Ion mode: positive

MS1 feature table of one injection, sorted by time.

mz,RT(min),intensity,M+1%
491.153,14.15,1.7e1,-
179.139,14.15,1.5e1,-
137.137,14.15,1.5e1,-
743.444,14.19,4.5e1,-
1046.528,14.19,4.0e1,88
806.324,14.19,2.7e1,-
195.133,14.19,1.5e1,-
694.423,14.20,2.9e1,-
715.227,14.20,2.2e1,-
513.360,14.20,2.0e1,-
165.995,14.20,1.5e1,-
729.448,14.21,7.2e1,-
757.474,14.21,6.3e1,-
707.357,14.21,4.2e1,-
182.966,14.21,3.1e1,-
112.520,14.21,3.1e1,-
749.378,14.21,2.6e1,-
765.324,14.21,2.1e1,-
110.025,14.21,2.0e1,-
869.259,14.21,1.8e1,-
609.314,14.21,1.5e1,-
385.673,14.22,4.2e1,52
115.972,14.22,2.8e1,-
383.171,14.22,1.9e1,-
272.088,14.22,1.8e1,-
816.333,14.22,1.8e1,-
592.521,14.22,1.5e1,-
616.359,14.22,3.9e1,-
483.238,14.22,2.7e1,-
811.480,14.22,2.3e1,-
186.983,14.23,2.5e1,-
691.350,14.23,2.4e1,-
831.229,14.23,2.3e1,-
742.439,14.24,7.3e1,-
713.429,14.24,6.6e1,28
740.879,14.24,5.0e1,-
627.300,14.24,4.7e1,-
691.360,14.24,3.3e1,-
725.335,14.24,2.5e1,-
312.250,14.24,1.9e1,-
571.434,14.24,1.4e1,-
813.336,14.25,8.0e1,49
741.348,14.25,4.9e1,-
743.455,14.25,4.3e1,-
223.981,14.25,3.1e1,-
650.361,14.25,1.8e1,-
693.411,14.26,8.2e1,-
667.330,14.26,5.0e1,-
625.283,14.26,4.9e1,57
115.966,14.26,2.0e1,-
1444.803,14.26,1.5e1,-
271.181,14.27,7.6e1,-
355.268,14.27,5.6e1,-
433.221,14.27,5.2e1,-
806.339,14.27,3.1e1,45
849.243,14.27,1.6e1,-
618.379,14.27,3.7e1,-
540.161,14.27,2.2e1,-
142.993,14.27,1.9e1,-
833.222,14.27,1.6e1,-
317.196,14.27,1.6e1,-
672.376,14.28,4.0e1,-
245.224,14.28,3.5e1,-
338.267,14.28,2.6e1,-
615.363,14.29,6.4e1,-
573.354,14.29,4.1e1,-
673.370,14.29,2.8e1,-
356.272,14.29,1.6e1,-
1193.651,14.29,1.6e1,-
457.210,14.30,1.6e1,-
263.227,14.31,8.0e1,-
270.088,14.31,6.3e1,-
672.388,14.31,4.2e1,-
597.360,14.31,2.0e1,-
279.218,14.31,1.7e1,-
435.234,14.32,1.7e1,-
184.987,14.33,6.7e1,-
613.174,14.33,2.6e1,-
223.985,14.33,2.5e1,-
100.018,14.33,1.9e1,-
620.572,14.33,1.7e1,-
101.076,14.35,2.8e1,-
564.508,14.36,1.7e1,-
145.957,14.37,3.0e1,-
182.959,14.38,3.0e1,-
245.877,14.38,2.1e1,-
223.979,14.38,1.5e1,-
417.213,14.38,2.0e1,-
538.490,14.38,1.8e1,-
571.445,14.38,1.6e1,-
140.997,14.39,5.0e1,-
243.878,14.39,4.0e1,-
566.524,14.40,1.8e1,-
483.239,14.41,4.9e1,-
271.587,14.42,2.4e1,-
578.167,14.42,2.4e1,-
449.227,14.43,3.3e1,-
965.451,14.44,5.5e1,41
141.985,14.44,4.0e1,-
592.547,14.44,1.6e1,-
